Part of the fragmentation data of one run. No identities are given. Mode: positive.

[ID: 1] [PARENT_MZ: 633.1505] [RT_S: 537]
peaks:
73.048 | 1
223.064 | 5
224.065 | 2
225.061 | 3
267.001 | 2
268.001 | 2
268.997 | 2
281.050 | 1
282.051 | 2
283.052 | 2
285.005 | 1
286.012 | 1
287.005 | 1
299.062 | 3
300.063 | 2
301.060 | 2
343.011 | 1
355.070 | 4
356.069 | 6
357.068 | 10
358.073 | 3
359.027 | 1
359.060 | 1
360.029 | 1
361.023 | 1
373.094 | 1
374.098 | 1
633.150 | 100
END

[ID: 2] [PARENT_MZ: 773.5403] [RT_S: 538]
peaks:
177.109 | 1
307.266 | 1
337.312 | 1
633.150 | 1
635.159 | 1
773.540 | 100
END

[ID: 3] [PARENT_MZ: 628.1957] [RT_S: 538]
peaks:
73.045 | 9
149.046 | 7
207.031 | 8
223.062 | 52
224.065 | 8
225.043 | 11
266.999 | 17
267.999 | 11
268.994 | 5
281.049 | 16
285.008 | 27
286.011 | 9
299.063 | 38
300.060 | 7
341.016 | 16
343.023 | 4
355.070 | 100
356.071 | 28
357.066 | 18
359.027 | 10
360.028 | 5
371.101 | 8
372.097 | 8
429.087 | 6
430.091 | 7
431.090 | 5
445.120 | 5
625.037 | 14
END

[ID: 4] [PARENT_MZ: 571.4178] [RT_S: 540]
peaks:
80.948 | 4
140.067 | 4
283.266 | 6
284.296 | 14
311.291 | 7
312.313 | 4
568.572 | 14
569.574 | 11
571.419 | 100
END

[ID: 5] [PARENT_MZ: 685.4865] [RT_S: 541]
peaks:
307.266 | 18
685.487 | 100
END

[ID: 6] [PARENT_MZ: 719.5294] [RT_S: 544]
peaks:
284.816 | 2
717.496 | 1
719.529 | 100
END

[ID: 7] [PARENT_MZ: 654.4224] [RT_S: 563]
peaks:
190.900 | 3
227.200 | 14
284.804 | 3
654.425 | 100
END

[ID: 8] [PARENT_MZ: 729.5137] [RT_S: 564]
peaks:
184.889 | 1
284.814 | 1
413.262 | 1
685.441 | 3
686.445 | 1
727.969 | 1
729.513 | 100
END

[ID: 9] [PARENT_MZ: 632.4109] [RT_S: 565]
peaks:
184.886 | 3
227.200 | 22
284.815 | 6
285.820 | 3
632.409 | 100
END

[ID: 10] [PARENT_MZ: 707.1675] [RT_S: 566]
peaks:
149.046 | 1
167.051 | 1
223.063 | 3
224.062 | 1
225.041 | 1
225.063 | 1
267.998 | 1
281.052 | 1
284.815 | 1
287.010 | 1
298.086 | 1
299.060 | 2
301.056 | 1
341.017 | 1
342.019 | 1
343.015 | 1
355.071 | 3
356.071 | 2
357.068 | 5
358.069 | 2
359.030 | 1
361.031 | 1
371.103 | 1
373.097 | 2
431.089 | 1
432.083 | 1
610.396 | 1
707.169 | 100
END

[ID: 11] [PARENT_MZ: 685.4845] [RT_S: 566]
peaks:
73.047 | 2
149.044 | 4
190.903 | 2
207.033 | 2
223.062 | 8
225.042 | 3
267.000 | 4
281.050 | 3
285.012 | 5
299.062 | 2
307.262 | 1
341.019 | 6
342.020 | 2
343.014 | 2
355.069 | 15
356.071 | 4
357.065 | 2
359.026 | 12
360.029 | 3
361.025 | 2
371.099 | 5
372.105 | 2
429.091 | 4
430.090 | 3
431.093 | 1
445.120 | 2
683.436 | 2
685.488 | 100
END

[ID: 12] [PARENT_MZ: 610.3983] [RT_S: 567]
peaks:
184.889 | 3
227.201 | 10
228.202 | 2
267.004 | 1
284.814 | 1
355.070 | 1
610.399 | 100
END

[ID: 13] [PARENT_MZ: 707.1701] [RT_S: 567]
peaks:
73.045 | 2
190.900 | 1
223.060 | 2
224.066 | 2
225.061 | 4
226.039 | 1
281.053 | 2
284.813 | 2
286.014 | 2
299.060 | 1
307.260 | 1
339.330 | 4
355.070 | 4
356.066 | 2
357.062 | 5
361.024 | 3
429.091 | 2
431.087 | 2
707.169 | 100
END

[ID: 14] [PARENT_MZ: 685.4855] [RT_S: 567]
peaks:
147.065 | 9
149.044 | 8
184.887 | 10
190.899 | 12
221.083 | 11
223.067 | 7
224.063 | 5
227.200 | 8
266.994 | 10
281.049 | 8
283.045 | 6
284.815 | 11
285.010 | 13
286.000 | 5
299.064 | 8
341.018 | 17
355.070 | 52
356.073 | 13
357.066 | 14
359.028 | 34
361.023 | 7
371.097 | 6
429.091 | 13
431.084 | 9
685.486 | 100
END

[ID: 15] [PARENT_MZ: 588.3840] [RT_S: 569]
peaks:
184.888 | 1
227.200 | 10
228.203 | 2
229.207 | 1
284.810 | 1
558.015 | 2
586.044 | 1
588.384 | 100
END

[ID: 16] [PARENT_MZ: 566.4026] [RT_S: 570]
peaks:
89.058 | 6
184.886 | 5
227.200 | 100
228.202 | 20
282.273 | 6
283.276 | 6
284.295 | 17
284.810 | 10
310.311 | 12
311.296 | 13
312.322 | 10
342.768 | 9
END

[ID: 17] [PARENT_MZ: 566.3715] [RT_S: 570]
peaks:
227.201 | 7
228.204 | 1
284.293 | 1
284.815 | 1
310.309 | 1
311.287 | 1
312.328 | 1
566.371 | 100
END

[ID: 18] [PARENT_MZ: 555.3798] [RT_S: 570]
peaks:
80.946 | 4
184.889 | 5
227.200 | 100
228.204 | 11
END

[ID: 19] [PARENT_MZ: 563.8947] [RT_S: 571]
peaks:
80.946 | 14
184.887 | 18
227.199 | 100
284.814 | 31
310.313 | 29
END

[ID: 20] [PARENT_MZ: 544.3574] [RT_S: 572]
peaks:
80.946 | 1
183.174 | 1
184.889 | 1
210.187 | 1
227.201 | 8
228.203 | 2
284.268 | 1
284.814 | 1
311.294 | 1
541.543 | 2
542.377 | 1
544.358 | 100
END

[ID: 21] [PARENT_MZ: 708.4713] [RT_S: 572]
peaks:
284.813 | 6
307.258 | 9
559.345 | 15
559.843 | 12
560.354 | 6
708.472 | 100
END

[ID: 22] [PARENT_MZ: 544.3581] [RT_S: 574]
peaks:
80.946 | 3
184.890 | 4
227.198 | 7
257.268 | 4
284.818 | 3
541.543 | 8
544.357 | 100
END

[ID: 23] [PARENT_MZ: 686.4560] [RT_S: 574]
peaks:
147.064 | 7
284.808 | 5
307.262 | 9
342.768 | 5
355.071 | 11
356.071 | 7
359.031 | 10
537.830 | 5
686.455 | 100
END

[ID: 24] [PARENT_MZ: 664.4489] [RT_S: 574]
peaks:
80.948 | 6
284.817 | 31
307.265 | 17
341.012 | 7
359.029 | 7
439.199 | 9
441.299 | 6
495.266 | 29
496.271 | 8
515.326 | 10
515.820 | 9
551.325 | 12
553.333 | 6
607.384 | 9
664.444 | 100
END

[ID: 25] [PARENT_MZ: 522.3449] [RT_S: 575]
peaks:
184.885 | 5
190.903 | 5
227.202 | 5
522.344 | 100
END

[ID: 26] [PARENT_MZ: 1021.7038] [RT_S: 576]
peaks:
190.896 | 1
227.203 | 2
228.202 | 2
547.642 | 1
1021.703 | 100
END

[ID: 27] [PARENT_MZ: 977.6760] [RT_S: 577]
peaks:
227.200 | 3
228.203 | 1
977.676 | 100
END

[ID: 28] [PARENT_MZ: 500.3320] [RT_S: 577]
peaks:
82.943 | 6
184.891 | 8
227.202 | 17
228.203 | 8
284.811 | 9
498.228 | 7
500.330 | 100
END

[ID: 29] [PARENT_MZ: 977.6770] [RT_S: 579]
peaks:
140.069 | 6
184.885 | 4
227.199 | 11
228.202 | 4
284.815 | 4
977.679 | 100
END

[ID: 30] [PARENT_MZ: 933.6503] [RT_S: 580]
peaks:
227.200 | 2
228.205 | 1
933.651 | 100
END

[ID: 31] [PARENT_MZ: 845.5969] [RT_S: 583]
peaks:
227.200 | 1
228.204 | 1
845.597 | 100
END

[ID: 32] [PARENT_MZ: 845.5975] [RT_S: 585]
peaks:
227.201 | 2
228.204 | 1
845.597 | 100
END

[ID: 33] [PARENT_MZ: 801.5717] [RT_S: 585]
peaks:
227.201 | 1
801.571 | 100
END

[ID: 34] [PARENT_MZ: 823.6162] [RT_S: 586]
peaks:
227.200 | 100
228.204 | 11
821.612 | 17
END

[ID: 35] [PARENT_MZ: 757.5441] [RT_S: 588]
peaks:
227.200 | 1
757.544 | 100
END

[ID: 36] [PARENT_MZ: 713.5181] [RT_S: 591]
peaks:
713.519 | 100
END

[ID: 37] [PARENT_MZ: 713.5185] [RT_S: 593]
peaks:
713.518 | 100
END

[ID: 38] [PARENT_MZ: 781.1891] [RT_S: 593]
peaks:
223.064 | 2
225.059 | 2
266.998 | 2
267.997 | 1
268.994 | 1
281.050 | 2
282.049 | 2
283.048 | 2
286.009 | 2
299.061 | 2
300.060 | 3
301.059 | 2
341.023 | 2
342.020 | 2
342.770 | 1
355.071 | 5
356.071 | 3
357.068 | 5
358.065 | 2
359.032 | 2
359.065 | 1
361.027 | 2
371.100 | 3
372.102 | 2
373.097 | 3
429.092 | 1
431.088 | 2
781.188 | 100
END

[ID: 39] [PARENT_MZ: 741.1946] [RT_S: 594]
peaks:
147.064 | 23
148.067 | 11
149.045 | 39
167.053 | 17
207.029 | 10
221.084 | 42
225.043 | 39
239.097 | 17
281.049 | 80
282.050 | 16
283.050 | 18
284.815 | 12
285.008 | 9
299.062 | 100
300.063 | 23
326.962 | 14
327.966 | 10
341.020 | 27
342.017 | 17
343.011 | 9
344.979 | 12
355.072 | 17
357.066 | 9
359.025 | 49
360.029 | 15
361.021 | 13
415.041 | 33
429.090 | 15
END

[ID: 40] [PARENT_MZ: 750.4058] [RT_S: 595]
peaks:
709.381 | 100
710.384 | 51
711.381 | 50
712.383 | 20
END

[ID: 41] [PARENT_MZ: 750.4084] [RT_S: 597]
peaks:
709.382 | 100
710.384 | 49
711.380 | 44
712.383 | 20
END

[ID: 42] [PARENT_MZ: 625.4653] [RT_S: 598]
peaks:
477.990 | 5
540.006 | 13
558.016 | 4
622.029 | 100
623.031 | 26
625.466 | 83
END

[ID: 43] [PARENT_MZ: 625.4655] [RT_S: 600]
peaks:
477.988 | 5
540.006 | 12
558.017 | 4
622.029 | 100
623.033 | 24
625.465 | 20
END

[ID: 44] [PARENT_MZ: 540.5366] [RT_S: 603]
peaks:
80.948 | 5
184.888 | 6
256.263 | 47
257.266 | 16
274.273 | 7
282.280 | 14
283.264 | 29
284.295 | 30
285.297 | 4
302.306 | 4
311.294 | 41
312.300 | 15
537.349 | 3
540.537 | 100
END

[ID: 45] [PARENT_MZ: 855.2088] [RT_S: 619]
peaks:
221.082 | 2
223.064 | 4
224.063 | 2
225.061 | 3
267.002 | 3
281.050 | 4
282.048 | 3
285.011 | 4
287.011 | 3
299.061 | 6
300.067 | 2
301.060 | 4
341.017 | 4
342.021 | 3
355.069 | 20
356.069 | 12
357.067 | 13
358.067 | 4
359.030 | 5
360.028 | 4
361.029 | 3
371.102 | 7
372.104 | 5
373.097 | 6
429.086 | 5
431.085 | 5
447.115 | 3
855.208 | 100
END

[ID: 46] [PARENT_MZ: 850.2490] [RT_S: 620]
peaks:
149.045 | 5
223.063 | 25
225.040 | 10
266.999 | 7
281.050 | 16
282.049 | 6
285.011 | 14
286.011 | 5
297.082 | 8
299.064 | 22
300.063 | 5
301.058 | 6
341.017 | 17
355.070 | 100
356.070 | 38
357.067 | 22
359.029 | 28
360.030 | 7
361.028 | 6
371.099 | 34
372.100 | 13
373.099 | 11
429.090 | 28
430.091 | 10
431.089 | 7
445.121 | 11
446.123 | 6
503.102 | 5
END

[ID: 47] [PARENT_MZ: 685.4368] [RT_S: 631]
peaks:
684.430 | 4
685.435 | 100
END

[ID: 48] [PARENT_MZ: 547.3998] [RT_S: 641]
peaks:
80.946 | 24
132.989 | 23
158.961 | 17
173.015 | 16
193.012 | 47
305.139 | 100
306.142 | 37
544.396 | 32
545.401 | 60
END

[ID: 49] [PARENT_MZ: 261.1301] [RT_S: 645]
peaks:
105.070 | 2
161.097 | 3
204.127 | 2
261.130 | 100
END

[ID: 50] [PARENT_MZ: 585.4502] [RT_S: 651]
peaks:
80.947 | 4
82.945 | 2
90.975 | 2
120.987 | 2
123.040 | 2
132.989 | 2
476.302 | 1
529.385 | 8
530.394 | 2
531.402 | 2
558.012 | 2
585.449 | 100
END

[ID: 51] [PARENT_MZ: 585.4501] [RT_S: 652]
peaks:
64.979 | 5
80.947 | 7
90.977 | 8
132.986 | 6
158.962 | 13
216.926 | 6
585.448 | 100
END

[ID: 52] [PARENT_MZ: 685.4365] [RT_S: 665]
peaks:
685.436 | 100
END

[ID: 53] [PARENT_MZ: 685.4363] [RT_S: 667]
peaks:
685.436 | 100
END

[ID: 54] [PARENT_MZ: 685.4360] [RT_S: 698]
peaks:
158.963 | 3
226.950 | 2
685.437 | 100
END

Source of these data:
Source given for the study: Marine Sediment
Mass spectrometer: impact
Study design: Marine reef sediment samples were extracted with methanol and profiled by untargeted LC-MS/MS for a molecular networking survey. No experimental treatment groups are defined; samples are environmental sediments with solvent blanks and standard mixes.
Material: marine reef sediment
Extract: 50% methanol
Method: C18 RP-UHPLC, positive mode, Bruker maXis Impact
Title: SEED Sediment Samples Dec 2018
